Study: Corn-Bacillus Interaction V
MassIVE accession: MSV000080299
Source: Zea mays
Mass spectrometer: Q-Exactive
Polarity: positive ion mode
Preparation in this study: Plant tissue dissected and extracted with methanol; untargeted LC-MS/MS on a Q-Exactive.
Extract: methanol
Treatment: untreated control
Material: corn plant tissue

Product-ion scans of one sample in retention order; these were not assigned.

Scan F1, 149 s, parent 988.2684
601.1538 100
379.0878 79
602.1562 35
437.0844 29
455.0944 28
231.0474 25
185.0428 21
380.0928 17
410.1136 13
169.0498 11
157.0493 10
113.0222 10
127.0378 9
141.0539 8

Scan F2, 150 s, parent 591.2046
591.2054 100
298.0711 42
328.0814 36
413.0883 31
299.0612 30
103.0405 30
232.0754 25
395.0768 23
313.0706 18
397.1006 15
367.0814 15
311.0615 14
89.0609 12
85.0297 11

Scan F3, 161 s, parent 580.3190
580.3113 100
433.2425 50
336.1900 22
398.0958 21
330.0701 18
179.0486 15
308.0908 14
329.0660 12
434.2454 12
434.1165 10
380.0846 10
162.0221 9
85.0287 9
354.0755 8

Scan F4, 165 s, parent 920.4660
471.0905 100
472.0935 91
344.1821 49
227.1029 27
473.0960 19
279.1340 15
199.1079 15
309.0357 14
249.1234 14
251.1390 13
588.3043 12
180.1021 11
221.1289 10
185.0423 10

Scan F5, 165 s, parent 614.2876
614.2865 100
341.1901 99
85.0296 68
323.1790 65
360.1925 38
403.0353 31
342.1940 29
263.1441 25
307.2078 21
309.1628 19
385.0323 18
145.0634 18
324.1830 17
299.0612 16

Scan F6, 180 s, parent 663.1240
387.0389 100
471.0609 65
369.0288 57
415.0353 47
177.0551 41
397.0237 33
373.0232 25
472.0719 23
453.0581 21
118.0878 21
127.0405 18
388.0477 18
405.0570 17
339.1136 14

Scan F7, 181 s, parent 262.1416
262.1455 100
227.1283 94
191.1069 48
181.1225 37
163.1122 28
111.0442 20
228.1353 16
90.9768 16
109.1025 11
192.1130 10
209.1204 9
153.1297 8
121.0662 8
145.1031 7

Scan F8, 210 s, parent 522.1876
399.1190 100
400.1230 29
367.1004 10
295.1125 9
368.1041 9
339.1033 9
127.0403 9
369.1082 6
89.0603 5
293.0954 4
275.2010 4
505.3326 4
87.0447 4
81.0707 4

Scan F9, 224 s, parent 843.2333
843.2312 100
343.0795 29
537.1488 18
329.0888 11
177.0565 5
86.0974 4
335.4135 3
316.9081 3
344.0882 3
188.8884 3
87.8674 3

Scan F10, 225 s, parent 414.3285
272.2219 100
254.2116 23
273.2253 20
90.0550 17
260.1856 13
396.3118 11
177.0552 7
242.1755 7
397.3156 5
255.2147 5
228.1965 5
198.1854 4
198.1521 4
88.1130 4

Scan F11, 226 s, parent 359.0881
166.0500 100
194.0450 14
167.0536 11
221.0561 4
138.0568 4
123.0441 4
95.0493 4
110.0602 3

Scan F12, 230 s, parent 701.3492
194.0450 100
166.0500 81
178.0501 42
275.2000 26
195.0514 18
154.0500 17
212.0559 16
107.0859 10
167.0555 8
119.0867 7
150.0564 7
388.1832 6
133.1026 6
276.2078 6

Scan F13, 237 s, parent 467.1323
467.1391 100
251.0956 9
273.0765 6
177.0569 5
140.0697 5
105.0708 4
121.0661 4
147.1189 4
299.9214 3
93.0708 3
273.0333 2

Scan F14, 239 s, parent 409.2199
409.2194 100
298.1620 27
280.1519 5
105.0710 3
210.1522 2
80.9487 2
252.1610 2
254.1785 2
299.1683 2
209.1175 2
298.1310 2
237.1480 2
268.1923 2
119.0350 1

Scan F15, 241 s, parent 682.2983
553.2573 100
682.2976 98
375.2141 48
147.0443 40
554.2586 35
359.0365 25
409.2091 23
91.0585 22
89.0608 21
429.0962 21
225.0456 10
410.2140 8
312.0650 8
109.1023 8

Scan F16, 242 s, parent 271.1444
226.1230 100
228.1262 57
243.1496 54
256.1208 43
211.0995 23
196.1333 22
227.1265 21
255.1132 16
244.1565 15
253.1334 12
197.0835 11
188.1101 11
154.1247 11
157.1035 10

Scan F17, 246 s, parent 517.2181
405.2253 100
406.2285 29
517.2178 24
349.1991 9
137.0601 9
277.1793 5
134.9821 5
201.1273 5
117.0704 4
423.2361 4
407.2304 4
184.0761 4
95.0501 4
143.0872 3

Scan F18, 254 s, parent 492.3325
121.0649 100
336.2168 83
216.1598 25
337.2200 21
492.3321 13
122.0682 10
184.1333 9
474.3222 7
93.0701 4

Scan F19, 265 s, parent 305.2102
81.0701 100
109.0649 73
289.1792 73
145.1011 44
273.1893 42
91.0544 41
95.0865 40
107.0856 40
119.0856 38
149.0983 38
131.0860 37
93.0701 37
109.1013 36
246.1510 36

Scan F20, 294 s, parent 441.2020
441.2014 100
347.2196 55
329.2086 42
134.9818 31
348.2231 16
330.2122 12
255.0764 4
286.2379 3
209.1158 3
424.3443 2
329.1718 2
402.2616 2

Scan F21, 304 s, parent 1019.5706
537.3035 100
538.3068 33
195.0030 27
505.2540 10
311.2574 4
335.2579 4
539.3094 4

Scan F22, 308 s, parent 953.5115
195.0030 100
469.2327 31
507.2691 29
313.2732 24
134.9818 16
470.2358 8
508.2728 8
335.2581 6
314.2769 6
95.0856 5
176.9925 5
81.0701 4
196.0065 3

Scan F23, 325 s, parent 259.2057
159.1172 100
173.1330 56
145.1014 55
119.0857 53
105.0701 52
133.1014 48
185.1332 37
131.0859 36
241.1958 35
117.0701 33
147.1170 31
171.1174 25
199.1483 25
161.1326 23

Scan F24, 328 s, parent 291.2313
93.0701 100
121.1014 78
135.1171 78
107.0857 77
79.0546 61
81.0702 59
95.0857 54
149.1328 48
109.1014 34
133.1014 31
119.0858 23
105.0701 22
91.0544 22
147.1172 20

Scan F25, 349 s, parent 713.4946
352.1761 100
334.1649 91
288.1591 47
408.2385 33
270.1488 30
316.1548 27
306.1699 25
242.1541 23
292.1541 22
335.1693 22
353.1788 20
260.1686 16
243.1414 12
464.2992 10

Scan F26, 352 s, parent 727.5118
306.1698 100
324.1807 56
260.1646 40
366.1919 36
288.1595 26
307.1734 21
279.1585 13
242.1542 12
325.1864 11
233.1540 11
261.1518 11
686.4391 9
270.1493 8
685.4377 8

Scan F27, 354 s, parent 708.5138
495.2664 100
496.2695 53
439.2037 52
551.3292 44
607.3926 40
663.4547 33
608.3957 33
552.3322 27
440.2075 25
383.1418 25
664.4579 23
497.2731 13
327.0845 11
384.1450 10

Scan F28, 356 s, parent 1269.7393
607.2924 100
608.2953 39
547.2709 23
548.2739 8
609.2981 4
461.2328 4

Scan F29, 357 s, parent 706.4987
495.2665 100
607.3922 59
551.3288 54
439.2040 52
663.4548 40
496.2697 28
383.1413 26
608.3956 19
552.3331 16
664.4581 15
440.2077 13
327.0785 11
384.1446 8
665.4617 3

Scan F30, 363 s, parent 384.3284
384.3298 100
100.0758 23
92.0528 9
118.0876 5
87.0447 2
324.3314 1
101.0799 1
132.0484 1

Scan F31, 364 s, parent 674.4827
239.0917 100
257.1022 56
193.0862 31
221.0812 30
313.1642 24
240.0952 15
211.0968 10
258.1051 9
369.2282 8
195.1021 6
165.0916 6
194.0900 5
175.0758 5
314.1684 5

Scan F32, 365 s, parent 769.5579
352.1760 100
334.1649 85
408.2385 39
288.1593 37
242.1541 24
306.1696 24
353.1794 22
270.1488 20
316.1543 19
335.1683 18
260.1646 17
409.2422 11
243.1373 11
261.1460 7

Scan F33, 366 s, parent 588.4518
213.0760 100
195.0654 13
214.0794 13
167.0705 12
269.1383 9
139.0755 8
185.0811 8
149.0599 7
177.0549 5
287.1487 5
121.0649 4
123.0806 4
275.2004 4
169.0862 3

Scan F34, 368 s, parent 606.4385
276.1594 100
547.2705 98
258.1489 80
434.2910 71
322.1649 51
217.1227 48
606.4370 47
548.2742 36
336.1811 33
235.1329 33
189.1279 25
277.1621 21
461.2337 21
435.2939 20

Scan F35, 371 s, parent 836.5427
403.1505 100
494.1927 74
462.1663 65
404.1537 26
495.1958 25
463.1699 22
343.1292 14
681.4485 13
434.1718 11
416.1601 10
327.1341 8
682.4540 6
526.2194 6
371.1240 6

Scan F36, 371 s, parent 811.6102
380.1712 100
362.1608 72
381.1825 26
288.1635 26
316.1601 22
334.1705 18
270.1537 17
290.1797 17
272.1665 16
363.1711 16
298.1473 7
109.1025 6
344.1533 6
289.1666 6

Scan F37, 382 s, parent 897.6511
406.1863 100
388.1762 40
342.1707 27
407.1909 26
314.1745 24
296.1646 21
324.1590 20
462.2487 19
370.1654 19
360.1811 17
389.1810 8
480.2581 8
332.1913 7
343.1800 6

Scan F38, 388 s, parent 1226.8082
259.1692 100
203.1067 17
260.1725 16
219.1746 10
219.1020 7
163.0391 4

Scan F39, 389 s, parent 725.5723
336.1442 100
246.1491 84
244.1332 71
290.1382 67
318.1335 31
392.2085 31
218.1541 26
169.0499 25
247.1525 20
337.1476 19
245.1367 14
292.1544 13
291.1428 12
274.1481 12

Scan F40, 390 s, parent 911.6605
378.1915 100
314.1745 37
332.1854 34
360.1810 30
379.1950 24
396.2017 17
296.1648 14
342.1706 12
286.1793 10
268.1696 7
361.1846 7
420.2014 7
315.1814 6
333.1971 6

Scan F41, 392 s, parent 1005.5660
937.5880 100
938.5889 59
681.3620 13
659.3688 9
939.6060 6
497.3171 5
405.1423 5
800.5583 5
81.0707 4
660.3747 4
495.3416 3
655.5264 3
150.9133 3
347.0988 3

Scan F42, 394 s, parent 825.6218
334.1649 100
352.1761 96
288.1592 36
306.1696 34
260.1645 26
270.1487 22
353.1793 21
316.1541 20
335.1681 20
242.1542 19
307.1743 7
289.1651 7
261.1452 7
464.3007 7

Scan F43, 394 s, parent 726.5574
228.0869 100
294.1334 98
182.0814 87
666.5310 60
340.2126 56
554.4059 49
200.0919 47
98.0602 44
452.3373 43
322.2012 43
312.1437 42
210.0764 40
262.2530 39
295.1365 36

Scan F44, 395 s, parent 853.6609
576.1955 100
352.1767 60
334.1656 42
577.1973 22
408.1731 21
487.1827 20
316.1614 16
306.1746 15
488.1883 15
390.1634 15
344.1555 14
270.1534 14
288.1643 13
298.1481 13

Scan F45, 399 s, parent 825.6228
352.1757 100
334.1645 81
288.1592 30
353.1798 22
335.1686 19
242.1580 15
270.1486 14
464.3013 14
316.1542 13
306.1705 12
243.1413 11
260.1689 10
477.3265 10
394.1916 6

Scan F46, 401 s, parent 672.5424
213.0760 100
231.0862 14
214.0796 13
195.0684 8
167.0730 7
343.2181 6
656.5312 5

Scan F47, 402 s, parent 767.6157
308.1487 100
309.1527 23
244.1333 16
326.1611 15
262.1431 14
290.1382 13
216.1417 9
280.1592 8
234.1532 7
260.2403 6
447.3533 4

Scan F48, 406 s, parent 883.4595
883.4606 100
605.2379 73
329.0275 31
606.2419 26
270.9899 18
198.9671 6
323.2000 5
607.2454 4
268.7524 4
450.7657 3
101.0714 3
390.6684 3
661.8303 3
121.1021 3

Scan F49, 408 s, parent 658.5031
658.5024 100
546.3766 21
227.0916 17
434.2505 8
297.2058 7
547.3819 7
153.0931 3
435.2645 3
181.0882 3
225.0780 2
209.0828 1
228.0974 1
416.2443 1
322.1276 1

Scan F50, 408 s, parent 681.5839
264.1227 100
282.1333 95
192.1382 30
265.1266 24
283.1408 19
310.3150 14
190.1244 7
236.1678 7
306.2831 7
495.2725 7
236.1310 6
156.1035 6
163.1134 6
81.0707 5

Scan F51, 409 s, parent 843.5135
775.5334 100
776.5341 55
519.2922 21
339.1135 11
497.3184 11
777.5522 10
247.0998 9
520.3025 7
293.1057 6
275.0943 6
305.1517 5
95.0862 4
783.5985 4
321.1014 4

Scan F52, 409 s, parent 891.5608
581.2399 100
613.2655 75
582.2432 45
553.2441 42
614.2688 29
554.2502 17
535.2328 13
612.2546 12
243.1159 7
563.2402 7
508.2202 7
583.2589 7
536.2465 7
327.1403 6

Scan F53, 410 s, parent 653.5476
264.1229 100
282.1333 73
192.1384 39
190.1227 24
265.1263 17
236.1282 16
283.1366 14
163.1119 14
218.1179 10
165.1276 8
107.0492 7
150.0915 5
193.1417 5
447.3463 4

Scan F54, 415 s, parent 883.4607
883.4603 100
605.2372 77
329.0278 39
606.2419 24
270.9856 20
323.2021 9
177.0574 9
289.0008 8
607.2505 7
330.0364 6
198.9666 5
145.0299 2
228.9778 2

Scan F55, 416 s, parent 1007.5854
939.6011 100
940.6077 61
683.3741 16
659.3754 16
941.6295 13
318.1657 6
406.1928 6
521.3189 5
404.1751 5
684.3759 5
308.1440 4
347.1010 4
85.0289 4
97.0295 4

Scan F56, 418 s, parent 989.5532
989.5606 100
679.2377 93
680.2422 49
635.2505 34
575.2310 30
711.2621 26
500.2137 25
468.1963 21
619.2293 16
576.2390 15
883.4719 12
335.2628 12
957.5504 10
712.2711 8

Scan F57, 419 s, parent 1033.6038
965.6157 100
966.6202 61
681.3604 16
487.2511 11
687.4040 7
405.1420 6
682.3609 6
967.6335 5
914.4118 4
117.9335 4
127.0392 4
379.6508 3
91.0395 3

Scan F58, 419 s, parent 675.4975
675.4975 100
399.2930 8
165.1295 4
299.1640 3
272.2262 3
254.2146 2
157.9602 2
399.7452 2
111.8519 2
